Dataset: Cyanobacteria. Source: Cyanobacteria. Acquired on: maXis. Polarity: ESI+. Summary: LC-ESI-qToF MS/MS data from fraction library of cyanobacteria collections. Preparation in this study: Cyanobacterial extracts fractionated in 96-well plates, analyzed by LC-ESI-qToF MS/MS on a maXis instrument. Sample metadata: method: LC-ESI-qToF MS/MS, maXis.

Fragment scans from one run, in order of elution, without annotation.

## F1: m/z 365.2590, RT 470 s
53.9090 60
138.0578 96
153.0456 70
155.0664 57
168.0676 71
179.1783 52
193.0872 57
223.0617 48
226.9528 59
232.1887 68
233.1853 441
234.1872 140
239.0981 52
251.0462 92
258.8516 51
265.2017 57
286.3093 97
287.1877 74
287.3192 61
297.0663 56
325.2101 52
328.1985 54
347.2520 101
348.2400 51
348.2615 94
349.2518 54
363.2463 87
365.2632 999

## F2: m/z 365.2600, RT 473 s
155.1035 38
156.9881 38
158.9587 67
173.0976 36
179.0662 66
209.1102 36
223.1716 36
234.1381 47
240.0622 48
245.1433 35
245.1651 36
251.0459 52
253.0530 39
275.1671 40
281.3519 45
299.1989 137
300.1947 39
301.9748 37
305.2348 39
321.1191 36
326.1570 62
355.7050 47
357.1404 39
361.1613 43
362.7070 41
363.1675 42
363.2387 57
365.2639 999

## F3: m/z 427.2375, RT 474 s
132.0823 26
170.9673 33
171.1104 27
226.9537 27
238.2153 28
248.1972 25
257.0866 29
282.1401 25
288.9286 65
291.1949 25
295.1139 30
301.1451 44
304.1471 25
315.1198 36
317.1202 27
336.2262 37
364.1631 32
369.1672 33
370.8250 26
385.1524 64
387.2384 28
400.7016 28
411.4303 28
421.2256 25
424.3810 31
425.2154 33
425.3421 42
427.2437 999

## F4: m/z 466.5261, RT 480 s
129.9839 448
201.2388 482
210.0840 643
226.9516 643
229.1939 540
236.0514 516
243.2923 482
265.9669 471
301.2728 528
311.1255 803
313.1756 608
331.0130 815
351.2121 586
373.1935 516
379.1732 528
395.2103 471
399.2168 482
421.1651 482
423.2787 677
425.3040 597
433.7395 516
438.2279 586
463.2800 826
463.3271 574
463.7796 540
464.2693 999
464.3003 608
464.3429 516

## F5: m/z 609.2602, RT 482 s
154.0861 54
235.9931 57
286.2198 61
314.3140 57
429.2202 53
471.1523 59
475.2124 116
476.2173 77
477.2190 68
478.2250 72
490.2494 59
499.2123 76
499.2478 54
503.2367 77
515.2430 92
517.0459 55
531.2392 84
533.2414 54
535.2325 118
549.2437 84
550.2534 161
551.2519 110
559.2355 201
560.2365 78
563.2719 78
591.2546 82
592.2618 78
609.2686 999

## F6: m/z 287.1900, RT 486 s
70.9830 46
93.0211 61
110.0183 52
110.0997 49
123.1149 50
132.9759 45
141.1730 67
143.9940 50
144.0968 46
170.1199 57
191.1696 52
220.9322 45
225.2177 76
240.0837 45
243.2270 209
244.2313 482
244.9375 51
245.2353 52
253.1985 45
254.1524 60
261.2413 50
265.9053 56
271.1302 50
280.2011 52
284.3308 62
285.0596 48
285.3117 68
287.1920 999

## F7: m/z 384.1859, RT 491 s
96.0887 670
100.9323 594
103.9621 569
114.1228 493
121.0677 531
131.9634 518
144.9798 569
168.0728 493
186.0072 544
186.9852 607
196.0717 506
200.0014 658
200.1591 670
205.0261 859
252.9897 607
257.0585 594
272.0674 999
273.0227 923
296.1373 506
297.1436 506
303.1485 670
320.1640 531
327.2334 670
327.2795 556
339.8127 544
341.2083 506
342.2127 569
350.3601 683

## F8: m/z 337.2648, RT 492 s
149.0170 61
149.0947 55
151.1457 86
166.0943 50
181.0534 60
189.1606 61
199.1663 68
207.1748 76
281.1844 53
282.1805 58
295.1688 57
297.1520 57
299.1763 65
308.9005 68
319.3098 54
335.1381 85
335.1981 89
337.2689 999

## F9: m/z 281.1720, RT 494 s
137.1301 70
142.1372 78
149.0260 95
151.1506 84
168.0780 80
173.1526 78
177.1592 66
199.1664 75
201.0471 109
205.0888 87
205.1971 66
225.2195 230
243.2301 999
243.2673 99
261.2444 104
262.2152 94
279.0992 56
279.2227 61

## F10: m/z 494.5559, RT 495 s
131.0046 70
169.9639 74
198.9777 79
206.8880 79
226.9483 66
236.1735 72
242.2996 88
247.9461 77
287.1870 77
343.2659 83
356.7524 74
359.2077 66
383.2727 70
418.1465 72
424.8972 77
427.2327 61
428.2640 76
452.1570 65
454.5174 66
455.3010 70
457.2670 79
471.8135 85
492.3081 79
494.5632 999

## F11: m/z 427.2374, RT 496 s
171.0085 29
205.0968 38
226.9482 29
252.1886 27
265.1652 40
301.1387 120
302.1349 46
343.1476 27
356.1884 29
357.1696 30
359.3282 36
367.1767 32
370.0619 29
376.6691 27
391.1721 27
395.1938 38
399.2320 27
409.3489 30
424.9686 31
425.1554 29
425.2293 37
425.2834 663
427.2437 999

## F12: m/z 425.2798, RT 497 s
156.9877 322
165.0182 330
186.1038 338
189.0205 419
220.9347 653
236.0968 435
258.2715 354
263.1665 475
271.0771 322
279.1819 322
283.8807 403
287.1260 306
288.9164 999
291.1297 306
293.2118 314
301.1357 757
302.1494 322
316.1549 322
332.8254 306
349.2729 354
351.1950 338
363.1565 379
367.3751 322
367.6613 435
368.2760 322
383.1750 427
389.3281 314
418.7651 314

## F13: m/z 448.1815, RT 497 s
73.9546 24
117.9538 23
122.0329 22
205.1538 27
209.0262 25
279.2218 26
293.0857 29
300.8337 23
303.1684 33
308.7527 24
312.1333 24
315.0896 24
333.2940 34
337.8589 29
342.1087 25
347.1597 30
347.2079 24
374.1432 26
383.3308 28
388.1704 30
393.2210 25
404.1278 32
405.1209 18
418.1372 34
419.1483 250
420.1529 86
429.3275 17
448.1869 999

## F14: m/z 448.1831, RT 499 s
129.9839 10
141.1280 10
169.0623 10
217.1205 10
243.9456 10
259.9444 11
268.0777 20
295.1138 10
301.1796 10
302.0870 16
314.0915 25
316.0989 12
325.8441 12
340.0912 10
340.3776 10
372.1177 10
374.1554 16
379.6578 11
388.1593 18
404.1178 10
418.1443 31
419.0755 15
419.1516 192
420.1507 45
421.1553 15
432.1534 19
445.2706 20
448.1889 999

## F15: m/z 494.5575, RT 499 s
105.0404 92
137.0577 77
161.1222 81
207.0997 77
220.9321 94
226.9516 127
243.0844 101
251.1661 92
288.9227 116
303.1517 85
314.8792 101
353.0557 103
379.8285 96
380.6629 138
391.2537 68
402.8040 77
409.2474 72
436.2219 85
437.2243 94
456.3189 98
464.2571 79
491.1210 79
491.2666 79
492.2244 94
492.3043 90
494.5633 999

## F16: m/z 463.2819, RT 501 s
137.0975 432
189.0484 490
232.0415 432
247.1325 500
295.0663 423
320.8625 442
330.8975 423
381.1723 547
393.1975 394
407.0499 413
423.3006 298
424.2215 375
456.2004 384
459.5266 394
460.2480 394
461.3246 413
461.3619 279
463.2846 999

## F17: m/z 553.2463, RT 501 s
96.0868 57
120.0886 57
128.0601 55
155.0664 66
158.9645 54
225.0399 73
230.1716 65
256.0699 52
261.1430 53
288.9128 66
311.9198 55
326.0996 77
354.8423 55
418.8601 61
419.1884 83
420.1728 53
440.3058 75
465.5065 53
474.1824 53
481.2647 59
505.2411 53
506.1257 58
536.9955 67
549.4603 55
550.3425 70
551.2929 114
551.3516 387
553.2543 999

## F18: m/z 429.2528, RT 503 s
107.0842 61
113.9741 74
158.9676 59
169.0316 60
169.0859 59
176.1038 59
184.0332 64
186.0964 83
197.0402 61
205.0662 83
212.0362 57
226.9541 205
227.9546 59
273.0315 54
314.8480 63
317.1302 90
341.1829 56
344.9690 74
358.2325 74
359.0391 80
363.1996 63
365.2622 68
389.1960 68
415.2432 74
427.2523 98
427.3048 87
427.4213 59
429.2573 999

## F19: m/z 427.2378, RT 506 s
119.0653 51
163.1520 55
209.0810 50
222.0545 50
224.0312 70
226.9496 267
237.0429 55
249.0756 72
252.8751 66
277.1769 57
281.1009 57
288.9198 99
289.9255 60
293.2046 52
301.1340 55
302.1436 56
311.3111 51
315.1259 66
340.6672 57
361.1719 60
362.9329 55
365.1545 62
380.3867 63
385.1508 113
413.0622 58
425.2469 55
425.2930 56
427.2417 999

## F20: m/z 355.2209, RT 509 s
97.0983 448
109.1017 448
111.1089 469
129.0691 510
135.1147 551
137.1280 749
151.1165 583
173.1372 562
183.1433 458
201.1575 364
203.1838 500
220.9417 396
233.1011 375
269.9522 458
275.2661 801
288.9211 999
295.2738 406
314.2940 396
325.3637 489
335.2979 448
336.2951 406
336.3292 427
337.2095 479
346.6793 448
353.2562 801

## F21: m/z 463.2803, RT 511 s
151.0308 648
164.1481 806
214.0232 736
235.1566 631
242.2817 999
243.1375 631
277.1148 613
285.0465 666
328.9310 981
361.2600 771
377.2384 683
393.2190 561
396.1730 666
397.2593 631
407.2107 666
413.3831 666
419.2910 701
420.2953 701
423.2138 613
443.3434 613
445.3488 613
446.2314 771
447.3126 701
461.2265 666
461.2949 718

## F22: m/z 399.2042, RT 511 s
93.0653 25
121.0992 32
150.1269 22
152.9889 23
163.1142 23
171.1287 29
173.1316 24
175.9531 24
187.0613 22
193.2005 24
214.9149 22
231.0812 23
254.0512 22
294.2222 26
305.2069 22
311.0309 23
313.2815 28
326.6676 26
335.8579 29
348.1700 24
351.3004 22
356.2183 23
357.2156 23
362.7744 22
370.2543 29
379.3014 40
397.2375 30
399.2089 999

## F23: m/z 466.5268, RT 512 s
133.9808 59
173.0792 46
203.0756 53
214.2473 40
221.1335 57
242.2815 42
252.2082 40
268.9552 46
270.0138 42
270.3214 39
293.0217 37
318.9328 39
338.1964 56
359.2914 40
399.2098 87
400.2938 30
401.2000 42
409.1486 43
417.2523 44
439.2746 45
447.1648 63
463.3053 56
464.1674 40
464.2801 40
464.3389 47
466.5316 999

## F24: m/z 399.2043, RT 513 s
150.0881 466
179.1266 387
364.3594 999
365.3686 393
397.2981 483

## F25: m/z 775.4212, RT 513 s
399.2106 999
400.2113 149
401.2069 134

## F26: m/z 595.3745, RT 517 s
77.9511 62
233.1342 86
237.1446 70
261.1687 60
281.1683 62
295.8976 60
320.8695 81
399.2729 67
423.3118 73
423.7009 63
447.2365 67
460.2245 112
461.2353 132
462.2481 65
480.4833 66
505.2178 159
525.2684 59
533.2495 219
534.2616 59
535.2468 76
548.0521 65
562.3841 70
565.2339 58
568.3756 63
575.2339 60
585.3987 73
592.2666 62
593.2737 999

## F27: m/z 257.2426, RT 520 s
95.0440 583
103.0732 680
104.0739 555
107.0822 541
117.0933 763
125.0921 569
135.1146 541
147.0870 513
160.1387 513
163.1577 596
168.1375 694
181.0831 513
181.1566 999
183.0732 527
189.8595 638
193.0486 652
195.9104 513
205.0976 680
207.1063 694
215.2053 735
224.2048 749
226.0773 541
237.2282 541
239.2614 583
240.1026 735
240.2599 583
253.1293 527
255.2077 735

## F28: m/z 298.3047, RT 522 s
89.0750 42
97.0982 46
119.9514 51
121.0964 46
125.0999 51
125.1333 59
138.9520 40
183.1783 41
184.8857 40
191.1920 44
215.9338 44
226.1552 58
228.2295 128
228.9505 40
232.0599 43
235.1538 54
239.2276 60
239.2522 54
255.1664 60
256.2072 52
257.2495 222
258.2508 42
266.2467 47
273.9401 57
275.2538 44
280.1483 41
296.1446 51
298.3079 999

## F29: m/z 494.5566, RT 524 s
129.9862 48
133.0884 45
162.9134 46
165.1669 45
172.1195 52
177.1272 48
186.8898 50
188.0998 51
201.0526 52
207.0973 82
226.9487 96
233.0611 47
270.3278 45
288.9192 86
335.1723 53
341.3147 48
356.9085 57
362.7288 48
365.3681 46
423.1109 63
430.9213 54
451.6837 51
452.3184 51
457.2208 54
465.8453 86
492.1596 47
492.2749 97
494.5608 999

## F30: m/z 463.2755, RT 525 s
130.0384 463
182.1046 512
192.9543 524
214.2442 426
221.1068 767
239.0762 463
243.1496 609
243.2841 585
298.0617 463
328.1116 451
328.8475 500
331.1507 573
332.1293 451
385.2318 487
388.2888 536
393.1910 463
394.0677 463
401.2835 706
442.2957 585
445.7809 475
447.2740 524
460.2390 512
460.3799 524
461.1617 536
461.2726 999

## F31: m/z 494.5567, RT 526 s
89.0560 59
151.1479 62
165.1234 78
167.0979 71
169.0468 57
177.1185 60
207.0985 62
247.0727 62
253.0685 62
270.3047 124
289.0589 59
307.2616 53
322.1182 53
395.2840 62
427.1571 56
433.0972 53
453.3170 69
455.2013 66
455.3114 59
456.3072 59
475.2833 51
492.2773 78
492.3501 44
492.4539 71
492.9178 74
494.5624 999

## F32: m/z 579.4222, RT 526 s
301.2093 999
302.2110 248
303.2049 45
576.3516 41
576.4106 41
579.4307 970

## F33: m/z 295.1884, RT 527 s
137.1306 42
160.1309 44
239.2334 153
257.2465 999
275.2569 42
293.2073 120
293.2379 45

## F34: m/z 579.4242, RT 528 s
301.2094 999
302.2118 203
579.4307 614

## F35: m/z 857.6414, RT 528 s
57.9148 52
72.0046 64
100.0822 53
147.0723 52
235.7336 48
263.2313 53
287.9875 52
301.0831 50
301.2117 999
302.2122 287
303.2135 65
316.1168 48
337.0773 52
360.2427 57
379.3091 55
386.1701 50
403.2957 48
412.1009 68
455.2654 48
462.0728 68
485.2856 51
521.3234 59
579.4326 97
600.2663 53
612.1943 55
639.3883 51
838.8167 54
857.6530 392

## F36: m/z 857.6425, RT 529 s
131.0733 64
154.0939 68
260.0603 65
270.1384 64
301.2099 999
302.2119 361
331.0932 62
366.0766 64
366.1947 65
407.3130 62
437.2708 62
442.2502 81
463.1178 62
469.3537 67
481.1732 62
485.0493 68
496.3006 68
533.3445 68
534.3562 64
542.1832 75
583.2629 65
604.4875 62
606.3044 81
708.3162 75
854.4481 70
855.4872 75
855.5757 84
857.6523 574

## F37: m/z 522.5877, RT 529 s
151.1482 68
165.0699 65
193.0845 62
196.0645 66
208.0554 59
224.0527 65
245.0780 81
261.1302 66
270.2823 59
270.3151 102
278.0898 65
347.1720 63
374.2715 60
379.1777 77
396.1453 60
399.8062 71
421.2385 65
455.2616 105
456.2984 63
457.2997 62
481.3106 137
482.3369 59
485.2816 69
503.2999 71
504.2783 87
519.4170 90
520.3195 81
522.5942 999

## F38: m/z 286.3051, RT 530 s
64.0176 62
95.0906 48
99.1171 50
145.0976 55
147.1158 43
151.0555 48
168.1479 48
176.9847 53
179.0854 60
181.0967 50
208.1677 64
218.9168 100
224.0471 60
225.0731 61
235.1997 53
236.1102 65
243.1286 53
262.0771 51
268.2961 78
284.1035 48
284.1945 50
284.2645 56
284.2939 182
286.3092 999

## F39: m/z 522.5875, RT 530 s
123.1111 56
164.0922 47
165.1520 49
179.1440 44
185.1313 50
202.0450 48
273.1404 56
295.1934 54
297.0669 48
327.1470 52
364.2401 55
434.1804 55
447.9070 41
452.2351 55
454.2690 40
481.3398 60
483.4119 47
485.3174 40
489.3421 40
497.2817 42
504.3192 41
519.3649 46
519.4086 44
519.8397 60
520.3405 46
520.4025 54
521.0112 49
522.5950 999

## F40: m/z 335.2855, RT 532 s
107.0863 408
153.1221 489
154.9947 469
193.1814 408
207.1608 438
229.0739 357
241.0844 367
242.7437 449
250.2621 418
257.2468 398
258.2693 357
260.8635 459
276.2310 560
285.2217 938
289.8418 357
294.2329 601
295.1912 999
296.2028 408
296.7339 530
313.2098 459
315.3710 500
317.2082 469
331.2092 367
333.1017 438
333.1347 438
333.2032 459
333.2684 336
333.3395 744

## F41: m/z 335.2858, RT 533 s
113.1278 29
116.9920 31
149.1264 38
171.0248 29
175.1121 37
193.1592 39
197.9775 34
212.1521 40
223.1272 37
231.2600 34
244.1224 48
257.2530 29
276.2111 31
277.1148 34
291.9090 36
294.3216 36
296.7338 34
313.2047 36
333.1971 36
333.2783 65
335.2905 999

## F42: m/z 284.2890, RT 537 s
78.0884 654
102.0935 964
107.0843 930
109.0998 844
111.1152 740
115.0751 792
119.0875 757
121.1030 775
123.1134 775
139.1069 809
143.1025 792
143.1477 671
148.9589 706
153.1246 844
163.1120 689
168.9023 844
191.1838 809
200.2017 757
208.1360 757
214.2156 671
216.9187 775
217.0888 706
223.2472 964
242.8989 671
247.2379 999
265.2551 913
268.0393 723
282.2745 689

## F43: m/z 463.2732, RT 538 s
187.1052 507
215.1401 579
235.1447 666
242.2819 478
274.9491 535
293.1790 753
312.3000 507
327.2189 999
331.1841 565
346.7942 565
400.1649 651
406.1435 593
423.3125 623
425.1614 535
460.9150 507

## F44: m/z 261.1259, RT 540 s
143.1025 77
183.1002 101
200.8696 68
239.1445 106
259.0944 93
259.2202 68
261.1292 999

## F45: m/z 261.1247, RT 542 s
168.1658 308
181.9438 268
192.0515 429
194.0620 248
208.1387 275
259.0796 999
259.1080 215
259.1495 261
259.2822 409

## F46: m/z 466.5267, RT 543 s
128.9511 17
134.0129 20
195.1389 18
217.0793 22
218.1186 16
226.9514 17
241.1022 23
242.2819 29
243.9365 16
271.3200 20
280.2441 20
283.1738 16
337.3217 20
351.8597 16
363.2517 18
369.7522 16
377.2105 17
383.1754 20
384.8330 16
421.1558 16
449.7859 17
463.2828 53
463.7818 52
463.8623 16
463.8923 18
464.3070 16
464.7527 18
466.5322 999

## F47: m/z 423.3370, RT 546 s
130.1569 456
136.0743 500
147.0100 488
159.1155 456
163.1579 434
173.1400 608
181.1610 488
217.0744 456
220.9359 521
227.1803 434
239.2402 521
271.1212 521
283.1081 434
288.9224 510
296.3333 500
308.9048 412
312.8633 412
315.1559 456
341.2092 445
351.1522 532
355.1431 412
369.9222 532
380.3071 488
385.1708 597
386.2416 423
397.2680 467
408.7231 694
421.3291 999

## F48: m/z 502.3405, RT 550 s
173.1343 98
184.8926 93
195.0641 84
226.9475 131
228.9893 80
264.9294 100
271.1500 87
303.1035 91
311.2030 100
313.2886 95
365.2923 111
375.0803 84
389.8595 107
397.2273 95
427.2975 109
434.8391 115
446.1932 89
458.9550 98
499.3763 53
500.8066 80
502.3477 999

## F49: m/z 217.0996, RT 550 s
87.9270 74
129.0755 74
129.9793 142
164.1045 81
166.9854 63
176.9736 72
179.0529 116
215.0816 70
215.1191 113
217.1028 999

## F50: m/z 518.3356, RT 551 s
153.0380 328
163.0582 376
169.0701 440
193.1201 312
197.0818 432
219.0988 360
231.0750 376
270.3048 384
274.0712 288
276.0844 999
278.0993 368
315.2325 408
347.0936 328
437.8405 280
444.8778 344
451.1877 248
453.3281 288
457.3612 296
464.1284 288
477.2858 360
478.1602 288
499.2839 288
500.3348 544
501.3457 224
503.3051 440
504.3114 312
516.5261 280

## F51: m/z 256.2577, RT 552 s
58.0755 345
95.0864 439
99.1108 355
106.0587 476
111.1171 999
123.1129 383
158.9895 448
164.0051 411
167.1398 336
168.1449 383
173.9680 327
189.1550 373
196.1134 383
197.9125 355
211.2425 355
228.1436 401
236.1401 504
238.2486 513
239.1419 532
254.1749 327
